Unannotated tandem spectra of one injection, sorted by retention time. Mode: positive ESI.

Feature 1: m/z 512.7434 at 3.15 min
136.076 157
245.121 250
381.683 126
382.182 166
407.670 174
441.219 999
441.717 460
442.212 210
463.713 150
512.746 285

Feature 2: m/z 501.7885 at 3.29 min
86.098 279
120.083 175
136.076 339
155.081 164
185.166 416
213.159 450
217.132 416
229.156 999
286.177 211
383.226 308

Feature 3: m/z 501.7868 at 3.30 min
86.097 405
136.077 761
185.164 659
213.159 480
217.131 536
229.155 999
233.131 370
245.131 758
383.231 492
399.201 389

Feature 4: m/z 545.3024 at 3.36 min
116.072 323
155.081 359
173.128 621
201.126 626
202.129 239
229.154 999
325.153 232
383.227 808
384.237 237
399.216 244

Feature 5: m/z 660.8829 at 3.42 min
197.129 306
199.108 205
227.103 430
296.196 438
342.185 197
344.181 999
345.188 240
395.265 252
455.265 167
583.321 283

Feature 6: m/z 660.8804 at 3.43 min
86.095 159
197.128 171
199.107 150
227.104 377
247.129 170
296.203 282
342.182 198
344.181 999
455.263 184
583.324 224

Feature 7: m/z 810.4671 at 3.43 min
200.140 61
213.158 48
215.141 47
245.103 48
245.131 48
263.137 253
360.192 999
361.194 258
459.266 71
806.893 70

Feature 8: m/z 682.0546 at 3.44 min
263.140 548
296.199 149
324.175 165
335.940 133
360.192 999
415.177 139
425.254 159
453.244 292
454.246 137
634.848 143

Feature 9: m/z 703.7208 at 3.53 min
101.071 219
155.118 190
183.148 194
200.140 999
228.131 181
245.112 519
425.209 232
638.368 179
644.006 480
645.007 204

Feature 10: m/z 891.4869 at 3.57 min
136.073 230
138.059 227
263.131 200
360.194 999
550.188 173
565.275 200
583.323 265
651.382 187
651.869 184
846.400 176

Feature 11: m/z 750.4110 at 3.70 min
86.098 437
200.140 220
245.068 211
245.114 999
308.194 245
514.266 176
583.325 476
584.323 177
638.352 154
679.013 176

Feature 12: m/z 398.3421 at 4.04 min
125.995 96
143.111 69
198.893 127
235.072 99
260.113 69
274.941 86
295.973 81
355.908 86
357.842 69
398.343 999

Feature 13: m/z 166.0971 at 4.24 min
82.941 67
84.960 999
98.058 62
103.056 100
120.081 167
120.983 62
123.053 84
124.085 60
148.056 58
164.087 82

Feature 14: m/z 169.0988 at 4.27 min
84.959 999
88.980 61
98.060 144
98.976 80
102.968 211
118.921 93
120.952 78
130.004 65
139.125 70
140.915 58

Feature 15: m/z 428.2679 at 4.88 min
245.155 60
355.264 999
356.266 308
357.271 42
373.272 43
411.223 54

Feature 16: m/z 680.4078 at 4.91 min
355.265 999
356.270 259
373.276 334
374.278 55
401.250 49
401.762 61
419.267 68
428.272 77
437.273 61
465.261 80

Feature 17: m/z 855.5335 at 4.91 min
355.257 95
431.279 121
447.242 579
448.240 146
453.260 254
456.254 94
465.253 601
466.259 237
483.258 131
855.530 999

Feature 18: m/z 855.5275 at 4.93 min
355.262 171
431.275 238
432.284 126
433.308 129
447.247 705
453.263 172
465.254 847
466.262 139
483.265 259
855.531 999

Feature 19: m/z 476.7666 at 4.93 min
355.263 999
356.266 439
357.271 106
373.278 102
431.277 99
433.287 188
447.241 746
448.251 308
465.256 574
466.255 113

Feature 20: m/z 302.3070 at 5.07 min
88.078 200
89.080 154
106.088 239
128.956 143
170.115 110
187.050 117
194.904 134
284.297 207
297.883 127
302.311 999

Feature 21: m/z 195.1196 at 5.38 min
91.055 77
98.061 101
107.051 318
109.069 90
134.083 68
135.044 999
136.046 142
153.144 67
154.075 116
169.135 73

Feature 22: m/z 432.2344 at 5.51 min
91.054 282
119.084 999
120.084 322
131.018 370
135.080 338
193.031 314
271.959 346
319.006 290
325.033 282
374.216 395

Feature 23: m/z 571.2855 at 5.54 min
90.976 116
158.963 98
173.021 98
274.911 96
292.924 118
299.988 92
332.936 105
415.058 100
437.190 999
438.199 473

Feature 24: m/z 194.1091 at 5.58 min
86.962 75
95.084 61
98.976 66
107.052 425
123.091 119
132.925 69
135.044 999
136.079 57
139.126 72
162.904 128

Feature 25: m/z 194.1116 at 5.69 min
83.931 50
98.061 145
107.050 428
108.057 88
120.939 48
135.046 999
136.049 106
153.028 58
154.084 69
177.082 73

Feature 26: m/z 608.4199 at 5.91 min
357.279 999
358.282 295
431.247 156
432.254 44
449.257 257
450.262 53
467.268 131

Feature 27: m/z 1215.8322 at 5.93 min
431.253 46
437.263 104
823.539 999
824.543 522
825.545 137
829.557 164
830.562 42

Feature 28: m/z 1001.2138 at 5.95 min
357.278 101
358.284 56
599.915 61
608.419 999
608.923 861
609.424 337
609.924 112
610.423 47
823.535 57
824.544 55

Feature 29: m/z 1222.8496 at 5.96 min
437.264 423
438.266 102
825.546 60
827.537 48
829.556 999
830.560 455
831.555 143

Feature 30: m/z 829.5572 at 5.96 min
415.282 85
437.195 264
437.263 999
438.191 99
438.266 248
455.272 61
829.560 52

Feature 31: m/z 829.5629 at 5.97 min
415.276 104
437.192 190
437.263 999
438.269 228
455.270 76
825.544 52
826.546 42
829.557 45

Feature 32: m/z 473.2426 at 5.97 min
80.948 559
82.945 343
395.228 300
415.280 999
417.287 280
431.248 764
432.253 377
437.263 580
449.252 617
467.272 319

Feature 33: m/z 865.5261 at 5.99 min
133.071 71
437.268 82
438.279 143
473.244 999
474.248 218
475.233 140
636.876 72
661.143 72
664.345 77
824.532 82

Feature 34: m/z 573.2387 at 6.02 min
102.055 125
214.006 146
224.157 101
373.686 114
431.252 190
437.265 999
455.278 114
464.845 117
506.251 143
546.279 127

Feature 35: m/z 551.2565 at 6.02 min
201.170 105
357.281 109
415.282 145
437.265 999
455.278 221
478.269 103
505.244 122
506.246 179
533.168 95
547.235 93

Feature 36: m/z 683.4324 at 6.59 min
109.066 109
140.975 118
237.107 130
284.263 134
339.879 148
355.066 141
377.169 106
489.900 109
680.459 120
683.435 999

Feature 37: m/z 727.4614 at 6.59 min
166.099 74
200.954 77
226.949 105
320.857 117
324.986 74
388.838 95
477.221 90
591.102 77
725.451 92
727.461 999

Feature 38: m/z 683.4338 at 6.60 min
124.980 84
173.124 87
179.103 69
225.110 91
355.268 156
370.270 70
379.682 70
463.120 84
657.909 75
683.435 999

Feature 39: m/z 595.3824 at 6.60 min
121.025 88
134.093 91
162.007 86
184.888 109
200.954 135
252.872 163
321.874 96
419.030 77
592.573 96
595.385 999

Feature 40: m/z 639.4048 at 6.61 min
128.950 48
158.963 92
200.952 68
226.881 69
229.981 48
306.180 46
331.158 48
405.159 45
486.914 56
639.408 999

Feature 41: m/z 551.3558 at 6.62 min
232.173 93
300.884 50
307.849 53
343.132 50
368.916 53
404.245 61
419.282 49
437.271 64
548.421 60
551.356 999

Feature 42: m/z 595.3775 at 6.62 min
174.956 63
184.888 158
218.997 53
223.088 59
252.881 202
285.188 95
322.866 59
326.903 113
591.171 55
595.385 999

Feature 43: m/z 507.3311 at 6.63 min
117.066 51
128.123 42
184.891 161
230.106 48
232.090 44
277.228 63
310.948 59
326.187 53
421.216 86
507.326 999

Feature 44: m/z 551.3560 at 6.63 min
135.066 79
200.946 142
212.149 129
227.120 67
310.198 75
343.069 102
346.292 85
491.036 85
549.524 127
551.355 999

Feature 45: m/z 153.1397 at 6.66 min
83.060 55
96.079 142
98.084 77
109.088 73
111.093 54
116.057 55
122.073 55
134.072 46
153.140 999

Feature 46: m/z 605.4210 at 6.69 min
90.977 102
128.951 81
148.958 91
158.964 87
169.047 93
200.953 999
268.942 137
274.276 81
343.227 97
354.963 81

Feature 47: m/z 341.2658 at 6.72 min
84.093 120
93.071 144
100.080 161
111.081 289
114.090 174
128.111 125
135.117 237
136.122 218
234.223 128
341.268 999

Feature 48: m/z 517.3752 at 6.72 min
132.988 79
149.988 59
175.039 57
184.887 101
200.956 83
236.149 59
256.258 56
283.121 69
514.337 132
517.373 999

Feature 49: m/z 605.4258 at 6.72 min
91.088 78
151.117 91
153.052 74
164.935 74
200.953 999
201.062 74
268.863 81
336.926 142
495.508 122
605.421 532

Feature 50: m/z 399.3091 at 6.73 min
121.103 60
137.091 68
156.140 60
162.094 73
163.112 85
185.175 77
250.048 77
326.698 58
333.155 66
399.310 999

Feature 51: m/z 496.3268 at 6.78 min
90.977 408
158.965 999
184.890 100
185.898 74
226.920 89
226.953 368
226.984 94
273.176 77
303.178 98
496.327 132

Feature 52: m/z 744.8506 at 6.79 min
90.975 124
200.955 693
274.900 127
320.863 193
336.927 999
336.986 132
337.933 144
404.913 185
444.857 146
638.143 130

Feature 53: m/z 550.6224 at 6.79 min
90.980 48
140.070 64
184.887 67
281.201 52
292.872 53
471.109 57
473.309 63
493.001 51
547.360 71
550.625 999

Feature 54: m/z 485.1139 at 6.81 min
90.980 245
124.046 174
128.035 165
129.030 152
158.963 182
209.078 165
226.959 182
289.111 165
437.255 292
485.112 999

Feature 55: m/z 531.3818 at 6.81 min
90.976 172
158.964 312
200.955 92
268.898 80
274.109 88
283.268 127
288.119 93
529.215 97
529.371 84
531.385 999

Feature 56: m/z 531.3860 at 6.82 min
90.976 187
132.985 94
158.972 79
184.888 133
200.952 246
226.940 110
271.169 81
283.264 275
529.419 94
531.389 999

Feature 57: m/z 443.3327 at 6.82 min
80.947 111
83.061 59
112.128 48
128.955 130
130.969 63
243.844 55
318.103 49
353.264 89
401.039 56
443.334 999

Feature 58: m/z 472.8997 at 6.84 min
90.977 84
177.159 80
196.922 80
200.952 999
224.882 146
250.258 82
402.320 105
402.958 73
405.131 80
471.336 84

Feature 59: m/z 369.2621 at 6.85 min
84.087 558
96.923 571
98.105 610
125.040 752
135.120 545
145.097 519
184.887 999
185.889 571
290.157 519
299.065 584

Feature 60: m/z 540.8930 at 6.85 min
90.977 119
128.956 72
158.959 83
184.887 92
200.953 999
223.058 66
226.951 125
256.266 102
311.293 182
312.302 87

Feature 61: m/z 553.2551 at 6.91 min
80.946 41
90.977 50
128.955 44
346.797 40
353.266 75
419.179 117
420.185 53
550.631 527
551.631 329
553.256 999

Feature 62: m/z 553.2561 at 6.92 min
90.978 30
298.365 21
353.263 19
411.194 29
419.185 105
420.190 22
550.630 360
551.281 21
551.634 110
553.256 999

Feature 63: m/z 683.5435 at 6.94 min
90.976 100
226.953 57
353.266 999
354.277 194
357.139 49

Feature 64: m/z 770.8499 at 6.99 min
90.976 95
138.055 91
158.964 195
200.953 134
226.952 999
294.872 92
336.921 62
362.927 168
394.026 78
766.531 61

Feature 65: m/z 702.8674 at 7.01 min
90.976 238
156.985 50
158.963 162
226.952 999
294.934 79
362.853 122
362.928 101
420.913 52
426.936 72
700.571 52

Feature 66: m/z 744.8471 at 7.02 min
83.062 75
200.952 999
226.952 161
268.941 73
310.925 42
336.926 332
352.884 51
404.911 180
497.145 44
742.491 44

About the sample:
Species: Cutibacterium acnes
Instrument: maXis
Strain: Propionibacterium acnes HL005PA3
Extract: methanol
Material: bacterial culture
Time: 72 h anaerobic incubation
Method: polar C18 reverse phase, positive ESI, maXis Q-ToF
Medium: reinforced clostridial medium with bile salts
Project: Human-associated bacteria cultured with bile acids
